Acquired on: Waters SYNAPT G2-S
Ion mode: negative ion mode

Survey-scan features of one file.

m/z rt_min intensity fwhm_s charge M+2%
437.290 9.15 3.9e4 5 - -
394.302 9.15 9.2e3 5 - -
531.202 9.15 7.8e3 5 - -
683.340 9.15 5.6e3 17 1 -
194.906 9.15 4.3e3 40 - -
785.582 9.15 4.1e3 6 - -
769.376 9.15 3.5e3 25 1 -
877.568 9.15 2.9e3 6 - -
529.304 9.15 2.1e3 5 - -
873.545 9.15 2.0e3 7 1 -
459.272 9.18 2.9e4 6 1 -
811.551 9.18 5.1e3 16 - -
527.259 9.18 3.7e3 6 - -
323.190 9.18 3.0e3 7 - -
865.437 9.20 2.4e3 9 1 42
421.226 9.22 2.1e5 7 1 5
697.355 9.22 2.9e4 18 - -
715.365 9.22 5.7e3 18 1 -
489.214 9.22 4.8e3 7 1 -
561.144 9.22 2.0e3 5 - -
509.287 9.25 1.4e4 35 - -
293.179 9.27 7.3e4 7 1 4
698.359 9.27 8.7e3 19 1 -
807.391 9.27 7.1e3 25 1 -
531.285 9.27 4.1e3 6 - -
839.527 9.27 2.2e3 7 - -
395.310 9.29 1.4e6 4 1 2
391.285 9.29 3.8e5 4 1 3
813.608 9.29 4.2e4 3 1 -
463.297 9.29 4.2e4 5 1 5
394.303 9.29 2.7e4 4 - -
495.235 9.29 2.5e4 3 - -
535.227 9.29 1.6e4 4 1 -
467.277 9.29 1.5e4 25 1 7
491.210 9.29 7.0e3 4 - -
751.365 9.29 6.0e3 23 1 -
531.203 9.29 4.6e3 4 - -
441.315 9.29 3.1e3 4 - -
367.215 9.29 2.4e3 6 - -
498.291 9.29 1.9e3 21 - -
459.272 9.30 1.3e4 5 - -
659.340 9.30 3.8e3 17 - -
821.407 9.32 4.0e3 26 - -
955.541 9.32 1.6e3 12 - -
765.381 9.37 4.3e3 21 1 24
793.412 9.37 3.3e3 37 - -
411.242 9.37 1.7e3 7 - -
480.308 9.38 4.5e3 13 1 -
393.171 9.38 2.2e3 9 1 -
822.409 9.38 1.9e3 21 - -
325.184 9.40 6.4e4 11 1 6
216.854 9.40 2.3e3 103 - -
723.371 9.42 6.9e3 27 1 -
493.293 9.42 6.6e3 18 1 -
725.384 9.42 2.9e3 27 1 23
553.314 9.43 2.3e4 31 1 -
511.266 9.43 1.8e3 6 - -
794.413 9.43 1.6e3 22 - -
497.288 9.45 7.0e3 29 - -
857.672 9.45 2.9e3 61 - -
524.298 9.45 1.6e3 40 - -
522.283 9.47 1.0e4 7 1 -
904.532 9.49 1.6e3 48 1 -
682.633 9.49 1.5e3 106 - -
337.205 9.50 1.5e4 6 1 -
1025.464 9.52 2.3e3 75 - -
803.626 9.52 2.1e3 57 - -
749.386 9.55 2.2e3 18 1 -
739.402 9.57 4.7e3 21 1 -
790.594 9.60 1.7e3 61 - -
307.195 9.62 1.1e4 8 1 -
381.231 9.62 1.1e4 6 1 -
500.277 9.62 2.1e3 5 - -
808.511 9.63 2.0e3 24 - -
673.355 9.65 4.9e3 9 1 -
425.257 9.69 5.9e3 6 1 -
409.235 9.69 1.6e3 16 - -
664.345 9.70 2.1e3 30 1 23
832.604 9.73 5.7e3 131 1 -
469.283 9.73 2.9e3 6 - -
662.475 9.75 8.4e3 111 - -
678.360 9.75 1.7e3 27 - -
513.309 9.75 1.7e3 9 - -
1026.467 9.75 1.6e3 50 - -
339.200 9.77 3.5e4 12 1 6
677.474 9.77 2.9e3 23 - -
856.604 9.77 1.6e3 61 - -
806.589 9.77 1.6e3 52 1 -
303.200 9.78 5.8e3 19 1 -
537.322 9.78 1.8e3 23 - -
509.292 9.80 4.2e3 5 1 -
614.330 9.80 4.1e3 5 - -
808.529 9.80 2.0e3 25 - -
511.303 9.82 8.7e3 23 1 -
351.221 9.82 4.9e3 7 1 -
295.228 9.82 2.2e3 4 - -
982.519 9.82 1.7e3 40 - -
733.494 9.82 1.6e3 11 - -
663.478 9.85 3.6e3 101 - -
677.494 9.85 1.8e3 43 - -
969.550 9.87 3.5e3 30 1 -
954.538 9.89 3.9e3 84 - -
608.319 9.89 3.3e3 20 - -
784.521 9.89 3.1e3 61 - -
567.329 9.93 7.5e3 23 1 -
812.547 9.93 5.4e3 95 - -
395.246 9.93 3.9e3 7 - -
965.519 9.93 2.7e3 44 - -
968.540 9.93 2.4e3 43 - -
321.210 9.95 5.9e3 9 1 -
963.504 9.95 2.7e3 41 - -
813.539 9.95 1.8e3 11 - -
622.334 9.97 2.2e3 21 1 -
929.534 9.97 2.1e3 61 - -
967.536 9.98 4.7e3 41 - -
523.310 9.98 2.3e3 5 - -
706.391 9.98 1.6e3 23 - -
782.516 10.00 2.0e4 69 1 -
864.520 10.00 2.5e3 44 - -
955.545 10.00 2.5e3 73 - -
439.272 10.00 2.1e3 6 - -
953.535 10.02 7.7e3 61 - -
981.516 10.02 3.1e3 48 - -
947.510 10.02 2.8e3 43 - -
809.517 10.02 2.2e3 76 - -
964.507 10.05 1.8e3 35 - -
913.572 10.07 1.9e3 68 - -
948.512 10.07 1.7e3 24 - -
648.459 10.07 1.7e3 131 - -
523.310 10.11 3.1e3 6 - -
796.532 10.13 1.1e5 66 - -
452.276 10.13 1.7e3 4 - -
884.535 10.15 4.8e3 126 - -
799.542 10.18 2.4e3 60 1 -
933.528 10.18 2.3e3 59 1 36
847.531 10.18 2.2e3 76 - -
865.525 10.18 1.8e3 34 - -
797.535 10.20 4.0e4 69 - -
768.501 10.20 2.4e3 70 - -
878.533 10.20 1.6e3 28 - -
523.311 10.23 2.6e3 5 - -
769.503 10.23 2.0e3 87 - -
798.538 10.25 9.8e3 72 - -
883.531 10.25 8.3e3 124 - -
859.531 10.30 1.6e4 119 1 -
911.560 10.30 6.1e3 117 1 -
871.532 10.30 3.0e3 110 - -
899.561 10.30 2.4e3 103 1 -
515.289 10.30 1.9e3 4 - -
677.491 10.30 1.5e3 8 - -
885.547 10.31 4.1e5 114 1 23
379.315 10.31 3.1e5 4 1 3
861.546 10.31 6.6e4 116 1 12
810.544 10.31 3.4e4 85 1 -
835.530 10.31 3.2e4 127 - -
447.302 10.31 1.8e4 4 1 -
425.320 10.31 1.4e4 4 - -
833.515 10.31 1.3e4 107 - -
857.514 10.31 4.4e3 99 - -
762.399 10.31 3.6e3 29 1 21
134.895 10.31 3.2e3 9 - -
844.476 10.31 2.4e3 30 1 -
869.548 10.31 2.1e3 61 - -
776.415 10.31 1.6e3 30 - -
581.345 10.31 1.6e3 25 1 -
375.290 10.33 6.6e4 4 1 -
909.545 10.33 6.2e3 114 1 -
443.276 10.33 5.9e3 4 - -
824.563 10.33 1.9e3 51 - -
983.460 10.35 1.8e3 16 - -
858.520 10.38 2.9e3 73 - -
949.524 10.42 4.6e3 56 1 -
893.535 10.42 1.8e3 47 - -
895.563 10.42 1.7e3 62 - -
901.542 10.43 1.7e3 78 - -
951.538 10.46 4.2e3 58 1 -
875.484 10.46 1.8e3 9 - -
872.535 10.46 1.8e3 87 - -
910.447 10.46 1.7e3 15 - -
249.149 10.50 9.5e3 4 - -
931.515 10.51 3.4e3 64 1 -
812.531 10.51 1.9e3 13 - -
766.530 10.51 1.6e3 17 1 -
877.505 10.53 1.9e3 68 - -
960.461 10.55 1.8e3 35 - -
896.456 10.60 5.4e3 49 1 24
910.467 10.60 3.9e3 30 - -
299.259 10.60 2.2e3 9 - -
777.400 10.62 3.1e3 45 - -
807.409 10.65 2.7e3 61 - -
808.505 10.65 1.7e3 17 - -
959.456 10.66 2.6e3 41 - -
911.468 10.66 2.4e3 21 1 -
537.327 10.68 1.4e4 4 1 -
962.474 10.68 5.3e3 47 1 -
491.321 10.68 5.2e3 4 - -
255.233 10.68 3.0e3 4 - -
890.453 10.70 2.8e3 55 - -
989.488 10.70 2.2e3 45 1 -
791.433 10.70 2.0e3 15 - -
